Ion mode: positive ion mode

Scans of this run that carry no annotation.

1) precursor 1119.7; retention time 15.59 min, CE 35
Mz 574.2 Int 81
Mz 676.6 Int 96
Mz 910.4 Int 57
Mz 1036.1 Int 100

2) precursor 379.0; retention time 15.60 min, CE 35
Mz 310.0 Int 30
Mz 311.0 Int 100

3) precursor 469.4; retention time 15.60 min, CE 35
Mz 179.2 Int 24
Mz 300.1 Int 18
Mz 321.9 Int 13
Mz 340.1 Int 100
Mz 376.0 Int 20
Mz 394.1 Int 78
Mz 396.4 Int 18
Mz 405.3 Int 15
Mz 412.7 Int 14
Mz 416.3 Int 17
Mz 422.7 Int 21
Mz 424.9 Int 23
Mz 441.2 Int 22
Mz 442.5 Int 15
Mz 451.2 Int 18
Mz 452.2 Int 17
Mz 455.4 Int 27
Mz 457.4 Int 18

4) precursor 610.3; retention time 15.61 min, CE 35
Mz 174.2 Int 3
Mz 195.1 Int 14
Mz 224.2 Int 3
Mz 236.2 Int 7
Mz 348.2 Int 2
Mz 365.3 Int 11
Mz 366.3 Int 4
Mz 368.3 Int 10
Mz 397.2 Int 100
Mz 398.3 Int 25
Mz 434.2 Int 3
Mz 436.2 Int 12
Mz 437.3 Int 3
Mz 448.2 Int 97
Mz 449.2 Int 23
Mz 577.2 Int 22
Mz 578.3 Int 8
Mz 592.3 Int 3

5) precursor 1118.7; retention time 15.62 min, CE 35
Mz 665.3 Int 100
Mz 854.4 Int 34

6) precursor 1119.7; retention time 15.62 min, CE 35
Mz 530.6 Int 29
Mz 544.4 Int 21
Mz 972.4 Int 12
Mz 988.2 Int 66
Mz 1049.4 Int 100
Mz 1076.6 Int 56
Mz 1087.2 Int 81

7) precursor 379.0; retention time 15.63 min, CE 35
Mz 310.0 Int 32
Mz 310.9 Int 100

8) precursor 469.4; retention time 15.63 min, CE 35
Mz 179.2 Int 22
Mz 251.1 Int 7
Mz 263.3 Int 17
Mz 275.1 Int 8
Mz 279.3 Int 11
Mz 307.2 Int 6
Mz 340.2 Int 100
Mz 351.7 Int 8
Mz 377.7 Int 8
Mz 391.3 Int 14
Mz 394.0 Int 23
Mz 408.8 Int 8
Mz 412.4 Int 21
Mz 422.9 Int 6
Mz 425.2 Int 8
Mz 451.1 Int 52
Mz 452.4 Int 7
Mz 454.3 Int 7

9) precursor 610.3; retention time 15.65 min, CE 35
Mz 174.3 Int 2
Mz 195.2 Int 15
Mz 224.2 Int 3
Mz 236.2 Int 7
Mz 365.2 Int 11
Mz 366.3 Int 4
Mz 368.2 Int 13
Mz 397.3 Int 100
Mz 398.3 Int 23
Mz 434.2 Int 3
Mz 436.1 Int 15
Mz 437.1 Int 3
Mz 448.2 Int 98
Mz 449.2 Int 23
Mz 577.2 Int 22
Mz 578.4 Int 8
Mz 591.3 Int 3
Mz 592.3 Int 3

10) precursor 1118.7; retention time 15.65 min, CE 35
Mz 607.1 Int 43
Mz 626.4 Int 77
Mz 683.4 Int 100
Mz 890.8 Int 43

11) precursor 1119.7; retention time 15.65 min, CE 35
Mz 957.0 Int 100
Mz 1065.4 Int 30
Mz 1079.0 Int 49
Mz 1091.5 Int 36

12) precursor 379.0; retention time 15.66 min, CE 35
Mz 310.0 Int 31
Mz 311.0 Int 100

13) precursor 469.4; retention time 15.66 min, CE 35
Mz 162.1 Int 13
Mz 179.1 Int 27
Mz 304.1 Int 15
Mz 307.2 Int 16
Mz 308.1 Int 30
Mz 338.4 Int 14
Mz 340.2 Int 100
Mz 363.6 Int 14
Mz 371.1 Int 18
Mz 381.4 Int 15
Mz 388.5 Int 18
Mz 393.9 Int 22
Mz 394.5 Int 13
Mz 410.0 Int 14
Mz 418.0 Int 54
Mz 425.0 Int 31
Mz 448.5 Int 26
Mz 451.1 Int 47

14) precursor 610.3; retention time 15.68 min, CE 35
Mz 174.2 Int 3
Mz 192.2 Int 2
Mz 195.1 Int 16
Mz 236.2 Int 7
Mz 365.2 Int 13
Mz 366.2 Int 5
Mz 368.2 Int 12
Mz 369.2 Int 4
Mz 397.2 Int 100
Mz 398.3 Int 25
Mz 434.2 Int 2
Mz 436.1 Int 12
Mz 437.2 Int 3
Mz 448.2 Int 94
Mz 449.2 Int 27
Mz 577.3 Int 23
Mz 578.4 Int 10
Mz 592.2 Int 2

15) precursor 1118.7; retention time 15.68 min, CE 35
Mz 381.2 Int 100
Mz 494.3 Int 38
Mz 827.4 Int 26

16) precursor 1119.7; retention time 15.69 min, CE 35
Mz 987.3 Int 100
Mz 1042.5 Int 13

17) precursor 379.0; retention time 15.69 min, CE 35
Mz 310.1 Int 36
Mz 311.0 Int 100

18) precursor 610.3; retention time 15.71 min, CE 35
Mz 174.2 Int 3
Mz 195.1 Int 14
Mz 236.1 Int 7
Mz 348.2 Int 2
Mz 365.3 Int 12
Mz 366.3 Int 5
Mz 368.2 Int 11
Mz 369.3 Int 3
Mz 397.2 Int 94
Mz 398.3 Int 29
Mz 434.2 Int 3
Mz 436.1 Int 14
Mz 437.2 Int 3
Mz 448.2 Int 100
Mz 449.2 Int 27
Mz 577.3 Int 20
Mz 578.4 Int 11
Mz 592.3 Int 2

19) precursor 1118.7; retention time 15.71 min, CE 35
Mz 955.0 Int 100
Mz 985.7 Int 50
Mz 986.5 Int 36
Mz 1059.8 Int 57

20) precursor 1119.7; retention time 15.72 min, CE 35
Mz 392.6 Int 100
Mz 897.0 Int 79
Mz 1091.6 Int 28

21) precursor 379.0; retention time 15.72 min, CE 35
Mz 310.0 Int 37
Mz 311.0 Int 100

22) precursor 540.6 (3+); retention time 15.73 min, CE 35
Mz 236.2 Int 3
Mz 327.1 Int 3
Mz 349.3 Int 3
Mz 363.1 Int 5
Mz 379.1 Int 100
Mz 386.3 Int 2
Mz 409.8 Int 2
Mz 410.9 Int 2
Mz 450.1 Int 5
Mz 464.1 Int 8
Mz 465.0 Int 2
Mz 471.8 Int 1
Mz 482.5 Int 2
Mz 494.3 Int 1
Mz 523.2 Int 5
Mz 526.1 Int 2
Mz 714.0 Int 6
Mz 736.3 Int 9

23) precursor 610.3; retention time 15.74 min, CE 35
Mz 174.1 Int 3
Mz 195.2 Int 13
Mz 236.2 Int 7
Mz 365.3 Int 11
Mz 366.3 Int 6
Mz 368.1 Int 12
Mz 369.2 Int 4
Mz 397.3 Int 100
Mz 398.3 Int 31
Mz 435.5 Int 3
Mz 436.2 Int 13
Mz 437.2 Int 5
Mz 448.2 Int 99
Mz 449.2 Int 33
Mz 577.3 Int 23
Mz 578.3 Int 12
Mz 591.2 Int 3
Mz 592.3 Int 4

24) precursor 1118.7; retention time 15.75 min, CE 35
Mz 854.3 Int 93
Mz 1091.8 Int 50
Mz 1101.1 Int 100

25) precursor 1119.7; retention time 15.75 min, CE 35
Mz 333.2 Int 12
Mz 606.2 Int 55
Mz 626.3 Int 15
Mz 951.1 Int 15
Mz 962.8 Int 53
Mz 1091.9 Int 97
Mz 1101.6 Int 100

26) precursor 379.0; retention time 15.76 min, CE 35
Mz 310.0 Int 44
Mz 310.9 Int 100

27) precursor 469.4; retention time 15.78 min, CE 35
Mz 162.1 Int 100
Mz 237.0 Int 18
Mz 308.1 Int 27
Mz 322.0 Int 16
Mz 323.4 Int 27
Mz 328.5 Int 27
Mz 340.1 Int 81
Mz 350.7 Int 30
Mz 384.1 Int 19
Mz 394.3 Int 19
Mz 397.7 Int 19
Mz 406.7 Int 19
Mz 417.5 Int 19
Mz 418.2 Int 29
Mz 425.5 Int 23
Mz 447.3 Int 49
Mz 451.2 Int 23
Mz 459.7 Int 35

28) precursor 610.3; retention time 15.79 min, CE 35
Mz 174.2 Int 3
Mz 195.1 Int 14
Mz 224.2 Int 2
Mz 236.2 Int 7
Mz 365.3 Int 11
Mz 366.3 Int 4
Mz 368.2 Int 11
Mz 369.2 Int 2
Mz 397.2 Int 100
Mz 398.3 Int 26
Mz 436.1 Int 14
Mz 437.2 Int 3
Mz 448.2 Int 99
Mz 449.3 Int 23
Mz 577.2 Int 23
Mz 578.3 Int 8
Mz 591.3 Int 2
Mz 592.3 Int 3

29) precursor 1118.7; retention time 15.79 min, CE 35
Mz 504.3 Int 100
Mz 609.5 Int 75
Mz 774.6 Int 81
Mz 1046.7 Int 88

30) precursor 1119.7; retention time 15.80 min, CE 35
Mz 372.9 Int 40
Mz 602.3 Int 79
Mz 656.4 Int 100
Mz 702.7 Int 20
Mz 749.6 Int 48
Mz 810.8 Int 26
Mz 867.2 Int 19
Mz 907.5 Int 34
Mz 911.5 Int 30
Mz 939.9 Int 67
Mz 988.0 Int 36
Mz 1075.7 Int 46
Mz 1076.7 Int 41
Mz 1091.7 Int 34
